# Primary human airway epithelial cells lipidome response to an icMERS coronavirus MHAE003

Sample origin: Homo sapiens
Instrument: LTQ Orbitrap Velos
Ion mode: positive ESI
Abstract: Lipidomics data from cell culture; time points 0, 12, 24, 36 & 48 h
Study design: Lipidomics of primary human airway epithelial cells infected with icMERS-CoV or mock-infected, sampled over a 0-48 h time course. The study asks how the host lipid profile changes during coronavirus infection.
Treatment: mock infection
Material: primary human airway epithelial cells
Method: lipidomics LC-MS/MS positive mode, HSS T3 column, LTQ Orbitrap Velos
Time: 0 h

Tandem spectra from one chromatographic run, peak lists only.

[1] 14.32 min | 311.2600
293.321:1.00,
283.325:0.04,
279.329:0.06,
275.290:0.20,
269.335:0.19,
255.274:0.04,
237.181:0.23,
219.238:0.11,
167.165:0.04,
153.181:0.07,
149.066:0.04,
136.992:0.06

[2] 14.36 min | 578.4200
279.223:0.28,
278.219:0.46,
277.216:0.35,
234.193:0.19,
233.190:0.18,
210.121:0.06,
209.116:0.08,
178.115:0.10,
177.112:0.19,
166.094:0.19,
165.091:0.26,
147.080:0.10,
135.090:0.07,
134.089:0.27,
133.086:1.00,
122.068:0.09,
121.065:0.15,
90.063:0.13

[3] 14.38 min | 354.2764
337.344:0.59,
312.283:0.07,
296.360:0.11,
294.296:0.08,
279.960:0.08,
267.296:0.14,
176.050:0.04,
175.174:0.80,
103.130:1.00

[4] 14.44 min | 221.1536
204.017:0.11,
203.251:1.00,
193.226:0.11,
180.029:0.09,
179.162:0.27,
177.139:0.18,
165.120:0.35,
164.208:0.20,
163.167:0.14,
151.143:0.20,
147.165:0.04,
136.150:0.05,
135.133:0.06,
133.155:0.18

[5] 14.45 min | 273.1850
242.207:0.06,
237.267:0.23,
213.271:0.07,
203.892:0.06,
203.165:0.57,
199.221:0.09,
197.214:0.08,
181.099:0.13,
179.063:0.09,
171.163:0.12,
149.162:1.00,
135.156:0.05,
121.847:0.04,
96.020:0.05

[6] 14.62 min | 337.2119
310.294:0.07,
309.331:0.39,
283.337:0.32,
281.256:1.00,
277.313:0.32,
253.284:0.10,
245.967:0.16,
237.266:0.15,
235.273:0.13,
225.174:0.11,
213.265:0.07,
209.257:0.48,
207.155:0.12,
181.182:0.16,
177.223:0.46,
151.174:0.33,
141.188:0.08,
109.132:0.32

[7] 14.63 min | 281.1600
264.280:0.05,
207.207:1.00,
206.262:0.52,
205.256:0.26,
151.143:0.16,
150.076:0.10

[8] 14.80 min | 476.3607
468.480:0.05,
467.842:0.14,
459.379:0.92,
458.452:1.00,
457.471:0.12,
441.432:0.07,
431.463:0.16,
420.359:0.11,
419.387:0.07,
418.403:0.08,
417.416:0.06,
416.421:0.11,
414.767:0.21,
413.451:0.13,
335.363:0.11,
334.379:0.06,
210.184:0.40,
135.044:0.05

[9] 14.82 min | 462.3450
453.949:0.72,
445.307:1.00,
444.385:0.50,
430.419:0.06,
427.418:0.05,
426.441:0.06,
417.421:0.15,
403.484:0.11,
402.431:0.13,
399.444:0.11,
392.414:0.16,
388.440:0.06,
350.405:0.08,
349.414:0.26,
348.414:0.14,
322.383:0.08,
321.373:0.10,
196.246:0.24

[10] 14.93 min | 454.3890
436.461:0.32,
401.438:0.10,
383.428:1.00,
365.438:0.10

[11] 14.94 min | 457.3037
428.141:0.24,
342.883:0.25,
299.160:0.75,
275.692:0.26,
275.226:0.24,
266.770:0.22,
263.094:0.26,
238.139:0.27,
220.042:0.24,
199.072:1.00,
146.981:0.38,
123.886:0.25,
123.082:0.28,
122.034:0.24

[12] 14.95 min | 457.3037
439.527:0.19,
412.488:0.05,
400.063:0.06,
399.396:1.00

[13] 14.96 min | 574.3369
566.542:0.15,
565.771:0.71,
562.853:0.18,
557.508:0.51,
556.510:1.00,
555.636:0.23,
546.469:0.14,
544.625:0.21,
542.566:0.27,
541.492:0.14,
539.570:0.19,
536.673:0.13,
529.609:0.32,
516.492:0.27,
514.505:0.25,
498.753:0.17,
490.574:0.16,
461.498:0.20

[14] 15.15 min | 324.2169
307.295:0.23,
297.280:0.05,
289.362:0.06,
288.355:0.09,
280.197:0.08,
279.288:1.00,
227.190:0.06,
224.270:0.13,
185.945:0.07,
163.964:0.09,
163.212:0.05,
150.010:0.05,
149.125:0.05,
124.156:0.07,
123.072:0.10

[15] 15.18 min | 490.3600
473.337:0.53,
431.218:0.50,
361.212:1.00,
360.210:0.60,
279.223:0.33,
278.220:0.35,
277.216:0.30,
234.193:0.14,
210.120:0.16,
209.117:0.14,
178.115:0.16,
177.112:0.22,
166.094:0.34,
165.091:0.36,
134.089:0.36,
133.086:0.76,
121.065:0.22,
104.107:0.27

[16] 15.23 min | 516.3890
473.175:0.05,
472.467:1.00,
471.498:0.27,
360.341:0.16,
359.338:0.13

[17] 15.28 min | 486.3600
469.436:0.29,
468.674:0.21,
467.841:0.07,
451.463:0.04,
441.437:0.11,
428.438:0.04,
399.378:1.00,
333.357:0.04

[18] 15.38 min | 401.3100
383.329:1.00,
365.320:0.43,
301.168:0.35,
288.142:0.52,
287.139:0.29,
272.155:0.34,
271.153:0.34,
232.081:0.37,
231.077:0.38,
201.112:0.30,
201.077:0.79,
200.076:0.66,
199.073:0.61,
183.101:0.19,
140.161:0.19,
109.101:0.27,
108.118:0.22,
98.984:0.32

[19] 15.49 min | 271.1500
165.091:0.27,
147.080:0.06,
133.086:0.11,
121.065:1.00,
93.070:0.10

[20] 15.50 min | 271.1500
253.276:0.08,
227.272:0.09,
209.213:0.44,
183.181:0.13,
177.184:0.32,
165.194:1.00,
133.082:0.23,
89.111:0.24

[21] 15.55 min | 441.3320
424.480:0.60,
422.755:0.32,
409.456:0.25,
406.418:0.15,
400.413:0.36,
399.437:0.18,
397.466:0.19,
396.488:1.00,
395.332:0.37,
385.434:0.25,
383.330:0.19,
381.444:0.53,
368.401:0.23,
367.440:0.32,
354.196:0.16,
340.401:0.15,
325.388:0.26,
323.351:0.16

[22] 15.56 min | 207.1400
183.835:0.06,
164.109:0.33,
161.146:0.36,
156.119:0.05,
150.152:0.15,
149.180:1.00,
144.120:0.16,
113.131:0.30,
88.010:0.05,
68.035:0.05

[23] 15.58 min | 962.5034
945.763:0.27,
944.986:0.12,
944.019:0.04,
777.585:1.00,
493.374:0.78

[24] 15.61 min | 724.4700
278.219:0.14,
277.216:0.15,
234.193:0.09,
233.190:0.11,
165.091:0.07,
147.080:0.05,
147.065:0.08,
133.086:0.05,
121.065:0.07,
104.042:0.15,
103.039:1.00

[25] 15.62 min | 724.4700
707.584:0.30,
706.575:1.00,
595.436:0.06,
594.473:0.25,
593.416:0.08,
323.276:0.10,
322.305:0.17,
321.311:0.13,
280.183:0.08,
279.205:0.15,
278.273:0.27,
277.284:0.27,
236.146:0.13,
235.171:0.29,
234.282:0.05,
233.219:0.07,
191.100:0.07,
175.120:0.05

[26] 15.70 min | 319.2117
301.357:0.43,
264.081:0.05,
263.206:1.00,
207.152:0.21,
149.191:0.07,
137.184:0.09

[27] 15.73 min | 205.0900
177.137:0.09,
164.026:0.12,
163.133:0.43,
149.150:1.00,
145.148:0.12,
135.165:0.48,
121.093:0.10

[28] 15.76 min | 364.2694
346.359:0.05,
319.308:1.00,
318.167:0.04,
263.200:0.12

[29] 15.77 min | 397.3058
380.374:0.06,
379.311:1.00,
365.399:0.16,
361.436:0.09,
355.296:0.05,
353.331:0.05,
351.338:0.09,
341.293:0.04,
339.236:0.04,
337.306:0.12,
325.257:0.05,
323.391:0.05,
309.326:0.05,
275.297:0.05,
257.310:0.08,
208.223:0.24,
207.182:0.21,
163.116:0.07

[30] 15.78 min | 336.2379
328.056:0.05,
318.338:1.00,
317.387:0.05,
307.055:0.05,
302.369:0.05,
294.271:0.05,
292.259:0.12,
290.738:0.18,
278.144:0.04,
236.197:0.05,
179.097:0.05

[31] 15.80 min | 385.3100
369.196:0.06,
367.406:0.68,
366.363:0.07,
353.367:0.07,
340.424:0.28,
339.363:0.33,
329.376:0.10,
273.320:0.91,
272.288:0.65,
269.099:0.24,
263.223:0.14,
247.241:0.06,
242.205:0.06,
229.092:0.06,
228.218:1.00,
227.174:0.98,
103.111:0.05,
97.126:0.06

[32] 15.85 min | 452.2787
435.474:0.05,
434.463:0.17,
311.974:0.12,
311.363:1.00

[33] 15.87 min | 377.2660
359.410:0.20,
345.424:1.00

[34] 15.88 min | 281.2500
253.313:0.12,
249.264:0.06,
246.280:0.07,
245.302:1.00,
211.236:0.22,
207.234:0.40,
206.212:0.17,
197.243:0.26,
183.204:0.19,
182.216:0.09,
167.208:0.13,
165.208:0.23,
161.102:0.08,
151.141:0.18,
139.136:0.07,
135.139:0.08,
127.156:0.11,
113.121:0.07

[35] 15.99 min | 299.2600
291.315:0.08,
284.068:0.04,
281.330:1.00,
258.109:0.04,
251.056:0.04,
225.152:0.17,
221.210:0.05,
198.763:0.12,
196.953:0.07,
166.164:0.05,
121.155:0.05

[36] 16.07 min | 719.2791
710.381:0.70,
702.745:0.28,
701.829:1.00,
700.813:0.46,
687.767:0.22,
683.630:0.12,
675.595:0.12,
665.719:0.10,
661.830:0.12,
661.002:0.16,
659.585:0.21,
631.665:0.10,
627.685:0.23,
609.419:0.10,
606.661:0.15,
600.926:0.12,
577.572:0.27,
459.426:0.15

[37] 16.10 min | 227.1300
210.067:0.07,
209.153:0.62,
191.199:0.19,
183.144:0.05,
165.925:0.05,
165.125:1.00,
139.129:0.14,
133.137:0.41,
121.084:0.09,
89.094:0.09

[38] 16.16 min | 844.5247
827.705:0.45,
826.804:0.07,
659.779:0.23,
531.478:0.06,
487.424:0.07,
227.266:1.00

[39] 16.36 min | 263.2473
246.148:0.07,
245.260:1.00,
219.274:0.05,
207.246:0.20,
203.225:0.08,
193.202:0.04,
189.208:0.05,
179.174:0.06,
163.206:0.04,
149.176:0.11

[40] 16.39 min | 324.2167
306.371:0.59,
305.316:0.13,
292.177:0.05,
279.315:0.21,
265.023:0.07,
263.947:1.00,
207.845:0.05

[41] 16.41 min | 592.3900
592.399:0.18,
463.244:0.04,
279.222:0.12,
278.219:0.16,
277.216:0.14,
236.122:0.05,
235.118:0.04,
234.193:0.07,
233.190:0.06,
209.117:0.04,
166.094:0.06,
165.091:0.11,
147.065:0.07,
133.086:0.04,
121.065:0.06,
105.043:0.10,
104.042:0.25,
103.039:1.00

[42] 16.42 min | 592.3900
575.579:1.00,
574.583:0.65,
573.704:0.05,
463.406:0.73,
462.416:0.77,
461.431:0.24,
323.339:0.16,
322.399:0.25,
281.274:0.07,
280.304:0.09,
279.313:0.24,
237.240:0.08,
236.254:0.19,
235.256:0.29,
210.262:0.08,
209.238:0.11,
191.178:0.08,
165.210:0.07

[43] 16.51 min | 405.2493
375.251:0.58,
321.192:0.09,
303.181:1.00,
291.194:0.20

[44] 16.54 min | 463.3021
443.454:0.08,
405.247:0.17,
396.893:0.09,
386.010:0.08,
375.252:0.53,
303.181:1.00,
290.135:0.08,
282.280:0.09,
281.090:0.09,
260.044:0.08,
258.737:0.08,
185.154:0.09,
151.147:0.10,
149.059:0.13,
140.143:0.11,
133.086:0.22,
123.116:0.09,
102.067:0.11

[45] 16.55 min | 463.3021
446.345:0.24,
445.527:0.49,
431.428:0.07,
407.451:0.06,
405.317:1.00,
370.820:0.29

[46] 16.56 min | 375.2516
357.375:0.06,
331.378:0.07,
318.313:0.20,
317.349:0.18,
292.208:0.10,
291.307:1.00,
274.287:0.74,
259.225:0.28

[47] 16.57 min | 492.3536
418.222:0.18,
405.251:0.16,
394.327:0.05,
393.319:0.08,
380.277:0.05,
379.270:0.11,
375.251:0.49,
364.278:0.48,
363.274:1.00,
362.160:0.07,
303.182:0.71,
281.194:0.06

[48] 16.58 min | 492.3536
483.811:0.09,
474.426:0.14,
405.348:1.00,
379.387:0.05,
364.366:0.09,
363.373:0.35

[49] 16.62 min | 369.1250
351.391:0.09,
327.186:1.00

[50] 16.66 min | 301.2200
283.323:1.00,
264.008:0.27,
259.236:0.10,
257.323:0.10,
245.299:0.16,
241.290:0.11,
231.257:0.08,
227.224:0.12,
217.204:0.27,
215.217:0.08,
201.176:0.40,
189.214:0.12,
151.115:0.15,
149.113:0.12,
140.899:0.10,
140.106:0.28,
135.135:0.14,
125.126:0.13

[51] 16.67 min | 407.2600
389.470:0.30,
378.281:0.04,
377.450:0.86,
376.453:0.35,
375.456:0.07,
305.934:0.08,
305.333:0.70,
304.363:1.00,
303.363:0.36,
169.163:0.18

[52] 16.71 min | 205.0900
205.088:0.10,
177.127:0.04,
149.133:0.05,
149.096:0.06,
135.080:1.00,
107.049:0.04

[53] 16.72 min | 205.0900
187.222:0.06,
135.073:1.00

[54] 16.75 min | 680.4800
323.258:0.06,
293.238:0.26,
292.235:0.36,
291.232:0.35,
249.211:0.09,
248.209:0.24,
247.206:0.28,
178.115:0.06,
177.112:0.17,
166.094:0.06,
165.091:0.13,
147.080:0.11,
135.090:0.07,
134.089:0.26,
133.086:1.00,
131.070:0.07,
121.065:0.13,
90.063:0.15

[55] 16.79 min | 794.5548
665.437:0.18,
647.427:1.00,
629.418:0.07,
581.380:0.08,
563.369:0.68,
277.216:0.13,
233.190:0.08,
133.086:0.05

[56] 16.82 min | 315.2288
306.695:0.13,
260.084:0.16,
256.130:0.15,
244.105:0.16,
237.280:0.10,
229.223:0.45,
228.165:0.16,
202.979:0.55,
201.250:0.25,
185.226:0.35,
159.155:0.19,
119.160:1.00,
114.156:0.16,
101.104:0.49

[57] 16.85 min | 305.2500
287.328:1.00,
269.317:0.05,
183.168:0.87,
165.168:0.12,
127.065:0.16,
123.148:0.19

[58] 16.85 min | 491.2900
491.284:0.13,
473.281:0.23,
417.219:1.00,
363.274:0.06,
363.172:0.08,
361.156:0.29,
136.052:0.18

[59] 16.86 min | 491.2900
473.444:1.00,
455.506:0.11,
435.402:0.21,
417.392:0.19

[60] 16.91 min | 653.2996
635.534:0.11,
598.171:0.04,
597.426:1.00,
579.398:0.10,
541.350:0.19

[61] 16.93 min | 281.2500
264.280:0.18,
263.328:1.00,
246.258:0.07,
245.297:0.24,
235.281:0.15,
225.216:0.05,
205.252:0.04,
165.163:0.05,
151.023:0.04

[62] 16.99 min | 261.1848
243.247:1.00,
205.215:0.47,
203.190:0.14,
191.169:0.36,
177.982:0.05,
177.155:0.79,
165.117:0.05,
163.151:0.73,
149.110:0.52,
139.135:0.09,
135.097:0.37

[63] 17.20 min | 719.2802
601.467:0.04,
518.293:0.05,
459.304:0.06,
283.018:0.12,
256.235:0.11,
255.231:0.63,
229.206:0.29,
228.204:0.61,
227.200:1.00,
184.073:0.66,
147.865:0.05,
147.066:0.05,
133.086:0.27,
117.090:0.07,
105.043:0.06,
104.042:0.10,
103.075:0.11,
103.039:0.90

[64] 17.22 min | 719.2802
711.240:0.10,
710.362:1.00,
707.679:0.06,
702.471:0.26,
701.448:0.40,
687.616:0.05,
683.682:0.05,
675.582:0.04,
674.506:0.04,
661.659:0.07,
623.680:0.04,
606.538:0.04,
597.194:0.05,
581.724:0.21,
577.880:0.04,
255.318:0.15,
228.276:0.09,
227.275:0.12

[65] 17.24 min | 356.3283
339.367:0.78,
338.401:1.00,
329.364:0.04,
311.389:0.36,
303.298:0.06,
300.335:0.11,
296.263:0.06,
293.338:0.09,
281.309:0.06,
268.149:0.11,
227.144:0.18

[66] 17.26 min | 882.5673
865.849:0.24,
864.625:0.04,
782.696:0.65,
750.776:0.14,
742.775:0.04,
668.669:0.34,
581.578:1.00,
499.577:0.21,
467.531:0.48,
385.471:0.08

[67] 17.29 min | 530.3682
513.464:0.06,
512.497:0.11,
486.511:0.09,
485.524:0.90,
484.677:0.07,
467.518:0.07,
404.444:0.37,
403.421:0.27,
373.325:1.00,
359.415:0.15,
336.418:0.16,
335.375:0.10,
321.371:0.05,
292.356:0.11,
279.267:0.05,
235.224:0.08,
209.241:0.10,
177.134:0.06

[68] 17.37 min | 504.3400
504.335:0.16,
375.190:0.09,
374.188:0.07,
336.186:0.05,
279.222:0.11,
277.215:0.06,
210.120:0.07,
209.117:0.05,
166.094:0.10,
165.091:0.13,
147.065:0.05,
122.068:0.05,
121.065:0.14,
108.044:0.06,
105.043:0.15,
104.042:0.29,
103.039:1.00

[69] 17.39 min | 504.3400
487.435:0.21,
486.439:0.36,
375.302:0.45,
374.299:1.00,
373.307:0.44,
322.325:0.05,
236.173:0.04,
235.176:0.05,
210.190:0.06,
209.175:0.06

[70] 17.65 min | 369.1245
369.125:0.68,
327.078:1.00

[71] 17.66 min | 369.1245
351.404:0.26,
328.068:0.05,
327.169:1.00,
323.402:0.04,
313.257:0.12,
295.320:0.05

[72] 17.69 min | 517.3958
500.553:0.06,
499.581:0.10,
487.583:0.43,
461.518:0.23,
431.514:1.00,
390.434:0.06,
362.426:0.06

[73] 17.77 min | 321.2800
265.126:0.08,
237.288:0.04,
210.075:0.06,
209.223:1.00,
137.171:0.04

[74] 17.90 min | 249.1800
231.243:1.00,
205.258:0.07,
193.243:0.11,
192.174:0.05,
191.208:0.05,
179.167:0.40,
175.166:0.17,
165.127:0.25,
161.103:0.08,
151.106:0.22,
149.107:0.30,
137.091:0.08,
135.156:0.12,
132.155:0.19
